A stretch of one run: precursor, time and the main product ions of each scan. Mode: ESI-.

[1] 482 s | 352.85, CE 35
strong (>30%): 262.80 264.98
medium (5-30%): 190.92 218.69 306.94 308.75 309.43

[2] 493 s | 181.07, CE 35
strong (>30%): 88.92 100.97 118.91 163.04
medium (5-30%): 58.89 70.90 72.95 84.92 96.96 102.90 112.97 115.00 130.98 136.85 143.00 148.87 161.02

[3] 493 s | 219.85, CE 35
strong (>30%): 201.90
medium (5-30%): 115.07 173.01 173.96 175.99 184.73 200.98 203.02 205.04 219.85

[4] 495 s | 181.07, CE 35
strong (>30%): 88.92 100.94 118.93 163.01
medium (5-30%): 58.93 70.99 72.93 84.96 112.99 114.99 130.86 143.01 148.95 161.03
weak (<5%): 96.93

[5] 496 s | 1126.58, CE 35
strong (>30%): 1011.57 1108.54 1109.64
medium (5-30%): 679.35 927.48 994.47 1090.96 1091.59
weak (<5%): 808.28 909.55

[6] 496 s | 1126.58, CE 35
strong (>30%): 1108.67 1109.63
medium (5-30%): 428.21 928.71 994.81 1011.55 1012.63 1091.65 1110.80
weak (<5%): 927.46

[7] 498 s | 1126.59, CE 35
strong (>30%): 1108.58 1109.65
medium (5-30%): 569.47 1011.67 1091.57

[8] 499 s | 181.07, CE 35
strong (>30%): 88.98 100.96 118.95 130.89 162.99
medium (5-30%): 58.93 70.96 72.84 84.87 112.99 114.89 142.92 145.05 149.01 160.92
weak (<5%): 96.88 102.98

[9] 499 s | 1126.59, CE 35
strong (>30%): 1108.59 1109.57 1110.57
medium (5-30%): 927.64 1011.60 1012.57 1090.50 1091.56 1092.70
weak (<5%): 994.66

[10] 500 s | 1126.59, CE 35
strong (>30%): 1109.59 1110.58
medium (5-30%): 441.40 911.36 928.33 1012.63 1013.74 1092.90 1111.55
weak (<5%): 963.64 1065.59 1091.94 1093.77

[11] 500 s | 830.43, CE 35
strong (>30%): 812.52 813.69
medium (5-30%): 252.44 428.27 463.37 654.87 698.40 700.57 702.77 715.46 716.19 783.42 784.52 794.58 795.54 811.51 814.52
weak (<5%): 273.33 725.79 786.38

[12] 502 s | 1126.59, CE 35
strong (>30%): 1108.54 1109.65
medium (5-30%): 909.58 927.47 994.59 1011.59 1091.46

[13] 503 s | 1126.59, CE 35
strong (>30%): 1108.56 1109.61
medium (5-30%): 428.15 927.42 994.60 1011.56 1012.59 1091.65 1092.78 1110.67

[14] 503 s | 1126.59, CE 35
strong (>30%): 1109.55 1110.58
medium (5-30%): 928.49 1012.52 1013.61 1091.38 1092.77 1093.65 1111.61
weak (<5%): 684.53 1066.39

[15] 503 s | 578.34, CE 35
strong (>30%): 247.14 264.21
medium (5-30%): 184.15 203.13 312.36 313.16 366.45 410.37 490.97 515.68 531.87 532.81 560.50
weak (<5%): 238.46 282.22 450.66

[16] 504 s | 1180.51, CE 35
strong (>30%): 963.43 981.53 1162.43
medium (5-30%): 755.84 866.68 964.47 980.24 1047.55 1065.71 1144.66 1145.53 1161.51
weak (<5%): 370.95 780.14 865.95 919.72

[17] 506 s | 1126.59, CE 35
strong (>30%): 1109.71 1110.59 1111.56
medium (5-30%): 410.23 928.53 1012.85 1013.72 1091.79 1092.64 1093.59
weak (<5%): 440.38 929.73

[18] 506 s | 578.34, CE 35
strong (>30%): 202.97 247.19 264.24 560.50
medium (5-30%): 184.19 312.39 366.28 409.93 410.54 414.22 432.37 507.37 531.83 534.53 546.13
weak (<5%): 307.36 510.91 517.30 542.15

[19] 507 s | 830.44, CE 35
strong (>30%): 812.06 812.67 813.57
medium (5-30%): 428.09 529.71 530.47 715.53 777.61 783.80 794.48 795.59
weak (<5%): 785.48

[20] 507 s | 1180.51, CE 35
strong (>30%): 963.48 981.41 1162.50
medium (5-30%): 641.42 755.98 756.69 866.56 982.63 1065.56 1119.45 1128.01 1144.82
weak (<5%): 1118.63

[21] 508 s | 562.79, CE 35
strong (>30%): 463.55 505.30 505.91 553.87 554.54
medium (5-30%): 184.14 299.25 406.09 410.13 411.47 428.30 440.46 441.60 445.94 454.37 498.61 520.86 527.14 543.98 545.52
weak (<5%): 198.04 391.31 397.44 450.93 516.88

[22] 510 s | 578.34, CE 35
strong (>30%): 247.07 264.22
medium (5-30%): 184.00 203.21 204.06 229.10 248.27 282.27 312.33 366.28 410.37 504.86 507.52 516.09 531.76 534.58 560.40 569.39
weak (<5%): 432.33 488.44

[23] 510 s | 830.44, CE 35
strong (>30%): 812.49 813.47
medium (5-30%): 428.28 715.51 794.66 795.52
weak (<5%): 410.19 554.52 683.33

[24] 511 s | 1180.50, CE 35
strong (>30%): 963.46 981.48 1162.00 1162.61
medium (5-30%): 756.58 780.39 866.60 937.59 961.54 978.36 1048.55 1065.45 1119.42 1144.74 1145.60 1163.25
weak (<5%): 980.28 1127.63 1136.55

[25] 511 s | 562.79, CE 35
strong (>30%): 505.55 554.03
medium (5-30%): 198.06 297.50 299.24 428.37 440.37 454.36 463.54 496.48 526.56 545.29
weak (<5%): 554.85

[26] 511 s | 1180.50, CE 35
strong (>30%): 981.41 982.41 1162.50 1163.57
medium (5-30%): 464.37 738.36 766.46 866.52 963.47 964.34 1065.63 1066.70 1077.57 1109.39 1144.63 1145.66
weak (<5%): 367.08 1146.56

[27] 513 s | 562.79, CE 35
strong (>30%): 505.50 554.05
medium (5-30%): 299.13 405.86 428.39 440.51 454.24 463.34 545.21

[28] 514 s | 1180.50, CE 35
strong (>30%): 963.57 964.35 981.58 982.45 1162.49 1163.45
medium (5-30%): 622.42 756.44 876.47 1065.57 1066.52
weak (<5%): 334.88 465.52 738.38 823.54 866.78 910.45 980.88 995.65 1049.59

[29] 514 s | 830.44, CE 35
strong (>30%): 812.53 813.45
medium (5-30%): 299.21 392.14 680.65 715.43 716.59 795.42 796.65 814.61
weak (<5%): 410.48 428.29 784.94

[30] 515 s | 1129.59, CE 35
strong (>30%): 1110.59 1111.57
medium (5-30%): 929.69 996.83 1013.60 1093.53 1112.47
weak (<5%): 441.38 1092.60

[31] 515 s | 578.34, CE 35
strong (>30%): 247.13 264.24 312.29 560.44
medium (5-30%): 184.21 203.11 204.12 220.27 248.12 265.37 313.42 388.38 410.30 507.61 532.69 533.45 548.83 561.30
weak (<5%): 229.05 411.40 447.98 535.55

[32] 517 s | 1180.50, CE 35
strong (>30%): 981.41 982.46 1162.53 1163.54
medium (5-30%): 482.35 866.35 867.72 946.59 963.50 964.39 1065.57 1066.58 1092.43 1144.43 1145.50 1146.63
weak (<5%): 494.22 663.40 1047.51 1119.75

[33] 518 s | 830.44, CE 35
strong (>30%): 812.52 813.51
medium (5-30%): 428.25 715.67 784.64 794.54 795.48 796.47 814.61
weak (<5%): 429.19 698.55 716.36

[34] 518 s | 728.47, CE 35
strong (>30%): 337.85 538.86 586.59 677.67 682.57 692.16 693.62 696.56 701.46
medium (5-30%): 512.48 583.69 639.07 639.82 681.72 709.92 710.54

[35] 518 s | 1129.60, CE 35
strong (>30%): 1110.57 1111.65
medium (5-30%): 441.42 929.71 996.55 1013.84 1014.64 1067.53 1093.44 1112.71
weak (<5%): 930.33 1041.66

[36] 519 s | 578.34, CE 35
strong (>30%): 203.29 247.18 264.22 560.51
medium (5-30%): 184.02 185.04 221.25 248.33 265.08 280.36 281.95 312.16 410.47 432.40 507.44 532.86 550.37 555.84 557.69 561.51
weak (<5%): 313.07 414.45 520.54

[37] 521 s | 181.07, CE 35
strong (>30%): 88.83 100.95 118.97 130.96 162.93
medium (5-30%): 58.82 70.95 72.96 84.95 102.91 112.93 114.97 142.94 149.01 161.02
weak (<5%): 87.04 125.03 136.83

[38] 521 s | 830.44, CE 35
strong (>30%): 812.53 813.48
medium (5-30%): 299.29 428.07 597.60 697.86 715.52 716.59 755.43 768.66 794.51 795.36 814.63

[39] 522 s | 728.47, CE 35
strong (>30%): 637.70 663.26 684.33 695.88 713.94
medium (5-30%): 500.01 686.71

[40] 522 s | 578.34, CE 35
strong (>30%): 184.31 264.20 532.88
medium (5-30%): 247.11 313.25 411.49

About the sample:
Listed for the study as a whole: food metagenome, blank sample
MS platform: LTQ-FT (Thermo Fisher Scientific)
This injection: food: Pork hum; organism: food metagenome
Study: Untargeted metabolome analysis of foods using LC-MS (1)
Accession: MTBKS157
